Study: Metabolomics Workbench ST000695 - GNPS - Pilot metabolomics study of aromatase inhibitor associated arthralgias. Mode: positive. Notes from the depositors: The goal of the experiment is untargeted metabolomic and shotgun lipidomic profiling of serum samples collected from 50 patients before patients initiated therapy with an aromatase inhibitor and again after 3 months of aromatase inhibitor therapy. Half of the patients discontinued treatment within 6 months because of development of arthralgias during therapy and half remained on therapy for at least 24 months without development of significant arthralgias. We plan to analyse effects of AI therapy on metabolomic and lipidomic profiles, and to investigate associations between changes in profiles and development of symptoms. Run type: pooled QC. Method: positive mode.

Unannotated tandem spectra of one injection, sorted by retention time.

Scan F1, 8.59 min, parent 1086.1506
<pre>
668.9489 : 4;
742.9685 : 6;
788.8927 : 5;
802.9344 : 6;
876.9609 : 14;
891.0110 : 6;
965.0238 : 40;
1053.0912 : 64;
1069.1261 : 41;
1086.1516 : 100
</pre>

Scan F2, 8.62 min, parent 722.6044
<pre>
301.2184 : 5;
319.2268 : 8;
369.3499 : 100;
687.5645 : 8;
722.6034 : 31
</pre>

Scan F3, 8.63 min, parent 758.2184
<pre>
147.0661 : 11;
149.0455 : 4;
207.0325 : 9;
221.0843 : 25;
225.0430 : 3;
266.9994 : 6;
281.0501 : 65;
295.1026 : 7;
299.0612 : 18;
326.9657 : 10;
341.0171 : 39;
355.0695 : 42;
359.0282 : 8;
369.1216 : 3;
400.9829 : 3;
415.0354 : 38;
429.0869 : 62;
475.0023 : 4;
503.1038 : 76;
741.1895 : 5;
755.7783 : 5;
758.2145 : 100
</pre>

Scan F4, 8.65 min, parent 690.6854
<pre>
59.0627 : 11;
184.0673 : 1;
361.2744 : 2;
369.3428 : 5;
369.3653 : 1;
393.3436 : 4;
575.5067 : 3;
632.6414 : 6;
655.5676 : 9;
673.6297 : 2;
673.7029 : 1;
690.6821 : 100
</pre>

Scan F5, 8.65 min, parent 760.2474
<pre>
147.0658 : 13;
149.0457 : 7;
207.0321 : 9;
221.0844 : 26;
222.0848 : 8;
223.0820 : 9;
225.0417 : 4;
266.9982 : 5;
281.0511 : 92;
282.0519 : 41;
283.0489 : 55;
295.1020 : 5;
299.0617 : 15;
300.0617 : 6;
301.0592 : 7;
326.9672 : 9;
327.9641 : 4;
328.9626 : 6;
341.0182 : 37;
342.0186 : 21;
343.0161 : 34;
355.0699 : 27;
356.0711 : 15;
357.0677 : 27;
359.0269 : 4;
415.0356 : 22;
416.0361 : 16;
417.0331 : 34;
429.0872 : 34;
430.0887 : 25;
431.0864 : 56;
503.1057 : 35;
504.1064 : 32;
505.1038 : 100;
743.1857 : 8;
757.7734 : 7
</pre>

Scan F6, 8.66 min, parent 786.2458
<pre>
184.0734 : 17;
786.2477 : 100
</pre>

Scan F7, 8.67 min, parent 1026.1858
<pre>
221.0847 : 4;
534.9645 : 2;
594.9327 : 3;
608.9860 : 4;
668.9547 : 2;
683.0004 : 3;
728.9195 : 6;
742.9697 : 8;
816.9883 : 15;
831.0405 : 6;
905.0588 : 38;
993.1283 : 40;
1009.1553 : 12;
1026.1869 : 100
</pre>

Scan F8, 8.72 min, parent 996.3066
<pre>
221.0839 : 1;
223.0626 : 1;
266.9983 : 2;
281.0506 : 4;
297.0800 : 1;
341.0173 : 5;
355.0694 : 18;
371.0999 : 21;
415.0320 : 1;
429.0879 : 10;
445.1176 : 16;
503.1046 : 2;
519.1376 : 3;
593.1618 : 1;
658.6061 : 2;
725.1592 : 1;
741.1945 : 1;
996.3014 : 100
</pre>

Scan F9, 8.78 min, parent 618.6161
<pre>
250.2534 : 10;
252.2675 : 4;
264.2664 : 38;
282.2779 : 5;
588.6009 : 2;
600.6001 : 10;
618.6141 : 100
</pre>

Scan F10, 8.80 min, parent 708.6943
<pre>
59.0633 : 13;
60.0629 : 1;
184.0699 : 2;
369.3463 : 1;
409.3180 : 4;
435.3296 : 3;
495.2625 : 4;
593.5631 : 1;
607.4017 : 5;
650.6159 : 8;
651.1918 : 4;
663.4424 : 4;
663.6398 : 4;
667.2065 : 5;
667.2280 : 23;
667.3205 : 10;
667.3516 : 3;
669.1959 : 1;
673.5925 : 4;
691.4440 : 4;
691.4700 : 4;
691.5794 : 3;
708.6899 : 100
</pre>

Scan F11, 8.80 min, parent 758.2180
<pre>
147.0675 : 1;
149.0448 : 1;
184.0736 : 6;
207.0336 : 1;
221.0839 : 3;
225.0440 : 1;
266.9962 : 1;
281.0507 : 15;
295.1054 : 1;
299.0631 : 3;
326.9628 : 2;
341.0182 : 7;
355.0697 : 6;
359.0274 : 1;
415.0338 : 5;
429.0864 : 9;
461.3583 : 1;
503.1049 : 12;
597.4865 : 1;
741.1670 : 1;
755.7679 : 1;
758.2181 : 100
</pre>

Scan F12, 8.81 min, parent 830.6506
<pre>
184.0739 : 100;
185.0771 : 14;
195.0360 : 81;
557.4104 : 4;
618.6046 : 8;
689.6408 : 5;
771.4774 : 5;
812.6893 : 5;
813.6754 : 10
</pre>

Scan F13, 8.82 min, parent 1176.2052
<pre>
742.9724 : 4;
802.9351 : 4;
876.9542 : 12;
891.0082 : 7;
965.0240 : 40;
1053.0961 : 88;
1069.1274 : 88;
1141.1604 : 6;
1159.1752 : 19;
1176.2015 : 100
</pre>

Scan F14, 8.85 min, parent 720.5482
<pre>
317.2121 : 7;
335.2229 : 12;
369.3511 : 100;
579.5316 : 16;
703.5703 : 15;
720.5448 : 82
</pre>

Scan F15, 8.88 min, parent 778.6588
<pre>
100.1132 : 5;
221.0474 : 6;
237.0346 : 2;
461.2998 : 3;
473.3260 : 9;
479.3059 : 2;
489.3151 : 2;
491.3389 : 9;
547.4601 : 9;
701.5593 : 2;
713.5687 : 2;
718.5671 : 2;
725.5933 : 4;
731.5811 : 4;
743.6201 : 36;
743.7350 : 2;
760.6662 : 2;
760.7177 : 8;
761.6279 : 15;
778.6586 : 100
</pre>

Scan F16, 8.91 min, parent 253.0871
<pre>
59.0637 : 42;
116.9688 : 64;
134.9785 : 6;
195.0362 : 100;
253.0880 : 13
</pre>

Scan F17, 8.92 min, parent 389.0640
<pre>
116.9688 : 29;
195.0359 : 100;
371.0522 : 16;
389.0590 : 6
</pre>

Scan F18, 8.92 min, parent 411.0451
<pre>
149.0240 : 4;
195.0357 : 17;
217.0172 : 100;
394.2311 : 5;
411.0460 : 16
</pre>

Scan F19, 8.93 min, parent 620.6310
<pre>
195.0357 : 1;
217.0154 : 1;
237.0835 : 1;
266.2822 : 18;
266.3047 : 2;
284.2986 : 5;
319.2654 : 2;
325.3284 : 2;
354.3742 : 11;
367.3488 : 1;
525.2111 : 5;
537.2511 : 4;
550.6121 : 2;
555.2715 : 2;
602.5889 : 4;
602.6145 : 25;
603.4203 : 2;
603.5521 : 2;
603.5767 : 5;
603.6162 : 1;
620.6316 : 100
</pre>

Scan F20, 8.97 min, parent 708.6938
<pre>
59.0638 : 26;
264.2676 : 3;
409.3300 : 8;
411.3465 : 17;
435.3463 : 11;
437.3621 : 2;
463.3784 : 4;
491.4059 : 5;
519.4401 : 4;
521.4582 : 1;
547.4699 : 4;
575.5007 : 12;
603.5323 : 4;
632.6301 : 8;
650.6442 : 1;
691.5812 : 1;
708.6903 : 100
</pre>

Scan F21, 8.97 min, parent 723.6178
<pre>
59.0622 : 13;
264.2723 : 3;
327.0845 : 2;
369.3492 : 2;
370.3419 : 2;
370.3593 : 3;
411.3419 : 4;
453.2112 : 2;
580.3648 : 2;
608.5609 : 5;
632.6396 : 15;
650.6374 : 8;
663.5197 : 2;
663.5579 : 3;
688.4651 : 3;
706.4803 : 14;
706.5057 : 37;
706.5720 : 3;
723.6177 : 100
</pre>

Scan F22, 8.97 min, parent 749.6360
<pre>
59.0627 : 10;
264.2681 : 16;
433.3566 : 3;
614.6181 : 6;
632.6281 : 74;
650.6394 : 26;
749.6290 : 100
</pre>

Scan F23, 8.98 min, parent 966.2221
<pre>
221.0831 : 8;
281.0515 : 2;
355.0677 : 2;
415.0356 : 2;
460.9428 : 2;
475.0051 : 2;
534.9660 : 4;
549.0219 : 4;
594.9316 : 7;
608.9907 : 2;
623.0410 : 2;
668.9500 : 8;
683.0066 : 7;
757.0215 : 14;
771.0729 : 5;
845.0919 : 22;
933.1579 : 38;
949.1893 : 20;
966.2191 : 100
</pre>

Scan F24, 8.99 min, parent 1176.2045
<pre>
831.0395 : 4;
876.9533 : 10;
891.0088 : 8;
965.0196 : 51;
1053.0945 : 77;
1069.1245 : 100;
1141.1656 : 25;
1159.1749 : 17;
1176.1993 : 88
</pre>

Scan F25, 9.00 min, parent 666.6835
<pre>
59.0639 : 9;
155.0748 : 1;
195.0374 : 1;
252.2665 : 1;
264.2727 : 3;
311.2917 : 8;
369.3491 : 13;
371.3604 : 1;
445.3605 : 1;
607.5562 : 2;
608.6219 : 2;
608.6366 : 1;
630.5988 : 2;
630.6484 : 2;
631.5649 : 4;
648.4490 : 1;
648.5569 : 1;
648.6339 : 11;
648.6640 : 1;
649.2705 : 1;
649.3442 : 4;
649.5439 : 2;
649.6104 : 1;
666.6783 : 100
</pre>

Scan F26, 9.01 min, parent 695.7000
<pre>
264.2681 : 27;
282.2792 : 5;
580.5336 : 53;
614.6174 : 7;
632.6302 : 100;
650.6426 : 38;
660.6002 : 9
</pre>

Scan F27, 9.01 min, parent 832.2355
<pre>
147.0657 : 3;
207.0319 : 4;
221.0844 : 19;
266.9991 : 6;
281.0510 : 30;
295.1024 : 4;
299.0606 : 5;
326.9643 : 3;
341.0174 : 13;
355.0686 : 70;
400.9834 : 4;
415.0363 : 14;
429.0876 : 20;
489.0535 : 4;
503.1057 : 19;
577.1229 : 10;
815.2068 : 5;
832.2334 : 100
</pre>

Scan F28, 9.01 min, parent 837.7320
<pre>
207.0310 : 14;
221.0860 : 32;
223.0787 : 22;
268.9979 : 20;
281.0498 : 42;
282.0529 : 37;
283.0480 : 43;
284.0489 : 27;
341.0232 : 18;
344.0117 : 14;
355.0703 : 83;
356.0701 : 63;
357.0663 : 93;
358.0685 : 87;
359.0326 : 13;
359.0698 : 56;
360.0628 : 16;
400.9867 : 14;
417.0323 : 22;
419.0257 : 25;
429.0936 : 13;
431.0918 : 14;
432.0911 : 17;
433.0872 : 24;
506.1047 : 20;
507.1122 : 17;
524.4734 : 39;
545.4466 : 13;
546.4481 : 19;
550.4796 : 12;
582.1237 : 18;
654.6107 : 57;
778.5999 : 100;
802.6748 : 18;
802.7017 : 60;
835.5161 : 12
</pre>

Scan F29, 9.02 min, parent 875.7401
<pre>
59.0636 : 100;
60.0658 : 5;
840.7131 : 5;
875.7341 : 95
</pre>

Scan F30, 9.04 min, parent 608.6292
<pre>
268.3018 : 24;
286.3064 : 4;
324.3218 : 1;
340.3563 : 7;
340.3787 : 1;
507.1787 : 2;
573.5474 : 1;
590.6193 : 24;
591.5650 : 3;
591.5994 : 2;
608.6321 : 100
</pre>
